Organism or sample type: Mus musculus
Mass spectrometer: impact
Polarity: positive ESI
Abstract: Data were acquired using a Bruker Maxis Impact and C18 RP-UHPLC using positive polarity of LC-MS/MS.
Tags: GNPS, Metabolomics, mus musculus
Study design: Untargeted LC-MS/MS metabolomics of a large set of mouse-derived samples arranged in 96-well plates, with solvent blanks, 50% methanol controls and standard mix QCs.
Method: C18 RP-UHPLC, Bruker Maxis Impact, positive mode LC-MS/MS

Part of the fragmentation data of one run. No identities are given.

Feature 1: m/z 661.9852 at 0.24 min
114.8911[12%]
122.9235[12%]
185.0308[11%]
185.9592[23%]
191.0388[12%]
192.0143[25%]
201.9324[100%]
203.9320[17%]
207.0134[44%]
207.9879[24%]
222.9873[57%]
245.9541[20%]
261.9276[17%]
280.0918[12%]
291.9761[13%]
296.0674[22%]
348.9302[18%]
364.8998[18%]
376.9819[16%]
392.9495[21%]
398.0300[12%]
408.9244[14%]

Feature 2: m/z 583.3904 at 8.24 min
558.0193[13%]
583.3895[100%]

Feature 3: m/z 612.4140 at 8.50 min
609.3391[23%]
610.3390[16%]
612.4149[100%]

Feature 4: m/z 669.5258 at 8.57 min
194.9944[5%]
311.2941[7%]
339.2260[40%]
340.2314[17%]
341.2354[7%]
507.4158[50%]
508.4225[21%]
509.4265[6%]
583.4232[6%]
602.4868[5%]
651.5141[7%]
653.4922[13%]
654.4989[5%]
669.5234[100%]

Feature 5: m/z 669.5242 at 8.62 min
194.9949[5%]
311.2930[8%]
312.3031[4%]
339.2268[40%]
340.2298[10%]
415.2239[6%]
507.4125[29%]
508.4190[12%]
509.4075[6%]
583.4178[7%]
651.5117[6%]
653.5018[7%]
669.5223[100%]

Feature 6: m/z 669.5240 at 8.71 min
213.0050[5%]
283.2619[6%]
311.2920[7%]
339.2277[42%]
340.2334[14%]
341.2307[4%]
507.4175[37%]
508.4166[18%]
509.4219[8%]
583.4138[6%]
584.4218[4%]
601.4854[5%]
651.5068[7%]
653.4980[5%]
669.5248[100%]

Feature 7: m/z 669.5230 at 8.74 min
311.2992[6%]
313.3092[4%]
339.2275[45%]
340.2292[16%]
341.2227[5%]
415.2241[6%]
507.4200[45%]
508.4183[20%]
509.4182[8%]
583.4137[5%]
584.4133[9%]
653.5014[6%]
654.5050[6%]
669.5240[100%]

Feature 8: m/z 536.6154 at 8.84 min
282.2784[6%]
299.3066[3%]
536.6141[100%]

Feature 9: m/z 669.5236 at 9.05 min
179.0018[3%]
194.9913[3%]
283.2632[8%]
311.2975[9%]
312.2984[3%]
339.2279[43%]
340.2258[9%]
341.2240[6%]
415.2183[4%]
507.4169[37%]
508.4145[14%]
509.4126[5%]
583.4150[8%]
584.4121[4%]
601.4812[4%]
635.4113[4%]
651.5194[3%]
652.5175[3%]
653.4968[10%]
654.4922[4%]
667.4236[3%]
669.5231[100%]

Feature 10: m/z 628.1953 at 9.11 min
73.0447[8%]
149.0432[7%]
223.0625[51%]
224.0631[9%]
225.0436[26%]
266.9988[12%]
281.0518[21%]
285.0105[28%]
297.0804[8%]
299.0609[51%]
300.0632[16%]
301.0577[10%]
341.0171[10%]
342.0162[7%]
355.0692[100%]
356.0711[36%]
357.0674[24%]
359.0273[23%]
361.0310[7%]
371.0992[26%]
372.1039[9%]
429.0881[7%]

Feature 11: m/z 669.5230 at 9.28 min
178.9986[2%]
213.0049[4%]
267.0895[2%]
283.2635[2%]
311.2950[3%]
339.2273[39%]
340.2294[11%]
341.2222[3%]
393.2970[5%]
415.2249[6%]
507.4159[39%]
508.4186[21%]
509.4162[8%]
583.4156[6%]
584.4144[5%]
601.4789[6%]
602.4879[2%]
603.4880[3%]
651.5192[5%]
653.4930[6%]
654.4967[5%]
669.5218[100%]

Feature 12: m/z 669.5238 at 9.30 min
194.9982[3%]
213.0066[2%]
228.9966[3%]
284.2705[2%]
311.2931[7%]
339.2273[39%]
340.2299[15%]
341.2311[4%]
415.2296[4%]
416.2264[3%]
507.4141[33%]
508.4158[16%]
509.4161[7%]
583.4135[4%]
584.4193[3%]
601.4847[2%]
602.4938[4%]
651.5162[5%]
652.5065[3%]
653.4910[10%]
654.4983[3%]
669.5242[100%]

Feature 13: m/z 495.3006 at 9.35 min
494.5657[4%]
495.2999[100%]

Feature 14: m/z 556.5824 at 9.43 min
553.3776[12%]
553.8824[8%]
554.3781[4%]
556.5821[100%]

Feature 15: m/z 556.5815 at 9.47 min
553.8840[4%]
553.9253[3%]
556.5816[100%]

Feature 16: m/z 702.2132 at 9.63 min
147.0656[6%]
149.0427[9%]
223.0633[31%]
224.0643[8%]
225.0420[17%]
281.0509[13%]
285.0090[13%]
297.0869[11%]
299.0600[32%]
300.0594[9%]
301.0638[6%]
341.0182[16%]
355.0689[100%]
356.0711[34%]
357.0676[13%]
359.0315[32%]
360.0261[15%]
371.0986[23%]
372.1011[10%]
429.0873[20%]
430.0905[9%]
445.1221[10%]

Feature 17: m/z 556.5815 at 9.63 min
555.4135[3%]
555.5848[3%]
556.5815[100%]

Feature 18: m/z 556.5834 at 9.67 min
80.9469[4%]
553.6260[4%]
554.5507[5%]
556.5816[100%]

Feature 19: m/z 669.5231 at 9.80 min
194.9900[2%]
197.0103[2%]
311.2894[4%]
339.2279[53%]
340.2296[18%]
415.2256[5%]
416.2245[4%]
507.4172[43%]
508.4189[17%]
509.4177[10%]
510.4179[3%]
583.4110[4%]
584.4129[4%]
601.4883[5%]
602.4910[3%]
651.5068[3%]
653.4950[11%]
654.4989[4%]
656.4947[3%]
669.5242[100%]

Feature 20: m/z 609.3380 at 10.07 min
609.3399[100%]

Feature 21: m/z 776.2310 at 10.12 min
149.0437[8%]
223.0615[32%]
224.0627[8%]
225.0405[11%]
266.9985[7%]
281.0501[17%]
285.0078[18%]
297.0803[12%]
299.0615[39%]
300.0579[10%]
341.0153[10%]
355.0692[100%]
356.0719[33%]
357.0678[21%]
359.0280[33%]
361.0278[10%]
371.1010[25%]
372.1018[12%]
415.0371[7%]
429.0883[22%]
430.0881[13%]
445.1169[7%]

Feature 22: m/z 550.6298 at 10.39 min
298.3458[6%]
548.6155[3%]
550.6282[100%]

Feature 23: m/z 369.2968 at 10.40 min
88.0751[29%]
369.2991[100%]

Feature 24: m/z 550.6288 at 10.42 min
298.3472[5%]
550.6290[100%]

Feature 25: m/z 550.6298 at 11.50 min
298.3514[5%]
550.6307[100%]

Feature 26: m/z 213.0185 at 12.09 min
62.9292[6%]
111.0358[8%]
113.0164[13%]
129.0455[22%]
148.9768[47%]
150.9713[14%]
158.9706[19%]
162.9914[100%]
163.9921[8%]
164.9890[36%]
172.9886[43%]
174.9854[14%]
179.1043[10%]

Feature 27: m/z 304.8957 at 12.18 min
179.8789[23%]
188.8775[16%]
189.8747[32%]
190.8719[49%]
191.8719[20%]
200.8673[18%]
202.8677[22%]
203.8539[17%]
206.8868[19%]
207.8849[35%]
208.8815[100%]
212.2345[16%]
218.8656[24%]
222.8615[46%]
224.8987[15%]
225.8953[49%]
226.8935[78%]
232.8569[38%]
236.8755[18%]
246.8615[16%]
264.8734[17%]
282.8833[15%]
